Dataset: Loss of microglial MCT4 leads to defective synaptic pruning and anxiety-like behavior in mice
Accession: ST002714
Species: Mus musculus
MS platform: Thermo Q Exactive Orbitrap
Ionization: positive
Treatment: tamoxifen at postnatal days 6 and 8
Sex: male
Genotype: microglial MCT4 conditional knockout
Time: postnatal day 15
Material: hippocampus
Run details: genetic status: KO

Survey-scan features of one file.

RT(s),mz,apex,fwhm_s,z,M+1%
115,771.575,3.5e4,5,-,-
115,372.244,2.9e4,1,-,-
115,179.064,2.9e4,4,-,-
115,73.065,1.9e4,2,-,-
115,209.013,1.2e4,4,-,-
115,143.107,1.2e4,3,-,-
116,726.543,1.1e4,4,-,-
116,89.507,5.7e5,1,-,-
116,706.539,4.8e5,6,-,-
116,84.508,2.7e5,5,-,-
116,729.591,2.4e5,6,-,-
116,84.619,1.3e5,5,-,-
116,731.606,1.2e5,6,-,-
116,730.539,1.0e5,6,1,59
116,300.290,7.9e4,2,-,-
116,708.545,5.5e4,5,-,-
116,132.035,5.1e4,3,-,-
116,650.440,5.1e4,7,-,-
116,746.569,4.3e4,5,-,-
116,422.312,4.2e4,1,-,-
116,774.032,4.2e4,2,2,50
116,387.274,3.8e4,2,-,-
116,838.632,3.8e4,1,-,-
116,796.583,3.6e4,6,1,53
116,81.505,3.6e4,6,-,-
116,111.522,3.4e4,2,-,-
116,510.355,3.4e4,2,-,-
116,84.284,3.2e4,4,-,-
116,330.228,3.1e4,4,-,-
116,282.279,3.0e4,2,-,-
116,768.589,3.0e4,4,1,49
116,87.399,2.9e4,6,-,-
116,81.617,2.8e4,5,-,-
116,795.574,2.6e4,4,-,-
116,84.731,2.6e4,5,-,-
116,89.841,2.4e4,5,-,-
116,788.547,2.3e4,3,-,-
116,78.503,2.3e4,2,-,-
116,90.177,2.3e4,5,-,-
116,718.539,2.2e4,5,-,-
116,402.358,2.1e4,2,-,-
116,368.425,2.0e4,3,-,-
116,811.543,1.8e4,3,2,102
116,678.474,1.7e4,4,-,-
116,133.033,1.5e4,3,-,-
116,100.039,1.5e4,3,-,-
116,133.530,1.4e4,3,-,-
116,634.408,1.4e4,3,-,-
116,211.132,1.4e4,3,-,-
116,190.144,1.4e4,3,-,-
116,737.578,1.3e4,3,-,-
117,186.131,3.3e5,6,-,-
117,834.601,2.0e5,6,1,54
117,704.523,1.4e5,5,1,40
117,372.311,1.3e5,2,1,25
117,520.340,1.3e5,2,1,29
117,104.107,1.0e5,2,-,-
117,426.358,9.6e4,5,1,34
117,81.393,8.7e4,3,-,-
117,86.951,8.6e4,3,-,-
117,184.074,7.3e4,8,-,-
117,332.331,7.2e4,4,1,19
117,155.143,6.7e4,6,-,-
117,746.606,6.1e4,6,1,66
117,90.065,4.5e4,5,-,-
117,86.097,4.5e4,2,-,-
117,752.559,4.0e4,7,-,-
117,703.575,3.6e4,6,-,-
117,679.511,3.3e4,7,-,-
117,718.575,3.3e4,6,-,-
117,184.069,2.7e4,4,-,-
117,365.299,2.5e4,2,-,-
117,356.796,2.0e4,2,-,-
117,89.729,1.7e4,3,-,-
117,620.392,1.7e4,2,-,-
117,106.053,1.5e4,3,-,-
117,327.271,1.2e4,3,-,-
117,89.507,2.3e5,2,-,-
117,335.222,4.1e4,2,-,-
117,370.259,3.8e4,2,-,-
117,381.330,8.4e3,3,-,-
118,214.180,2.6e4,2,-,-
118,111.522,1.2e4,4,-,-
118,99.081,2.7e4,2,-,-
118,172.976,8.2e3,4,-,-
119,110.522,1.7e5,2,-,-
119,374.212,4.6e4,2,1,24
119,226.952,8.4e3,4,-,-
119,760.677,7.8e3,6,-,-
119,779.578,6.1e3,3,-,-
119,839.635,6.0e3,8,-,-
119,84.508,1.4e5,4,-,-
119,331.248,6.6e4,2,1,23
119,295.227,2.8e4,2,-,-
119,313.237,1.9e4,3,-,-
119,83.086,9.1e3,3,-,-
119,719.578,9.1e3,3,-,-
119,812.549,8.2e3,2,-,-
119,483.327,6.9e3,3,-,-
119,780.589,6.4e3,4,-,-
119,343.267,5.4e3,5,-,-
119,623.412,4.3e3,2,-,-
119,760.642,1.8e4,5,-,-
119,405.285,1.6e4,2,-,-
119,799.543,1.1e4,4,-,-
119,105.954,8.2e3,4,-,-
119,729.524,5.8e3,3,-,-
120,246.152,7.3e4,2,1,11
120,228.150,2.9e4,1,-,-
120,761.616,1.1e4,4,-,-
120,356.389,7.6e3,5,-,-
120,782.643,7.0e3,4,-,-
120,751.547,5.1e3,8,-,-
120,774.601,5.0e3,7,-,-
120,429.376,4.1e3,3,-,-
120,163.076,4.0e4,2,-,-
120,261.110,2.7e4,2,-,-
120,136.022,1.8e4,2,-,-
120,822.536,4.2e3,3,-,-
120,795.609,3.9e3,5,-,-
121,239.128,2.3e4,2,-,-
121,423.741,3.8e3,3,-,-
121,228.196,5.8e4,2,-,-
121,388.227,3.8e4,2,1,24
121,307.227,2.2e4,1,-,-
121,173.079,9.0e3,4,-,-
121,258.900,6.1e3,5,-,-
121,848.553,3.6e3,3,-,-
122,496.340,1.6e5,4,1,26
122,89.617,1.1e4,5,-,-
122,217.105,1.0e4,5,-,-
122,163.112,8.7e3,3,-,-
122,81.729,6.0e3,5,-,-
122,414.755,5.8e3,4,-,-
122,824.551,5.7e3,2,-,-
122,518.322,5.2e3,3,-,-
122,748.614,4.3e3,2,-,-
122,429.771,3.4e3,6,-,-
122,837.550,2.7e3,5,-,-
123,331.248,1.4e4,3,-,-
123,824.047,2.6e3,4,-,-
123,105.042,7.7e4,4,-,-
123,153.045,2.1e3,4,-,-
123,157.006,1.7e3,6,-,-
123,755.574,1.7e3,3,-,-
124,154.990,1.4e5,5,-,-
124,289.216,1.1e4,3,-,-
124,242.926,9.0e3,2,-,-
124,812.045,3.3e3,7,-,-
124,793.594,2.2e3,3,-,-
124,90.288,2.1e3,3,-,-
124,166.112,1.6e3,4,-,-
124,84.619,4.3e4,3,-,-
124,90.177,1.0e4,6,-,-
124,84.284,1.0e4,6,-,-
124,87.399,9.8e3,6,-,-
124,267.174,8.7e3,2,-,-
124,760.528,6.9e3,7,-,-
124,84.395,5.6e3,4,-,-
124,761.518,4.9e3,6,-,-
124,760.494,4.0e3,2,-,-
124,727.547,3.9e3,9,-,-
124,796.527,3.4e3,8,-,-
124,85.393,3.4e3,7,-,-
124,825.559,2.9e3,6,-,-
124,818.606,2.9e3,3,-,-
124,360.275,2.9e3,4,-,-
124,424.778,2.5e3,6,-,-
124,110.024,2.2e3,4,-,-
124,886.631,1.6e3,6,-,-
125,158.154,4.6e4,2,-,-
125,445.266,3.0e3,8,-,-
125,415.212,4.7e4,3,1,25
125,775.035,1.8e3,3,-,-
125,238.004,1.3e3,4,-,-
126,102.034,7.2e3,2,-,-
126,172.170,4.9e3,2,-,-
126,120.026,2.6e3,4,-,-
127,84.058,2.0e4,2,-,-
127,343.267,5.1e3,3,-,-
127,174.954,1.8e3,4,-,-
127,185.115,1.7e3,4,-,-
127,156.042,1.4e3,5,-,-
127,608.392,1.4e3,4,-,-
127,812.523,1.5e4,10,1,54
127,268.227,4.6e3,2,-,-
127,400.272,2.5e3,6,-,-
127,781.592,2.5e3,7,-,-
127,364.358,2.5e3,5,-,-
127,314.269,2.1e3,5,-,-
127,209.013,1.8e3,4,-,-
127,603.277,1.7e3,4,-,-
127,199.988,1.6e3,4,-,-
127,606.377,1.5e3,6,-,-
128,146.981,1.7e5,3,-,-
128,86.097,2.2e4,7,-,-
128,90.977,1.5e4,6,-,-
128,74.071,1.2e4,5,-,-
128,217.105,5.8e3,7,-,-
128,260.168,5.8e3,3,-,-
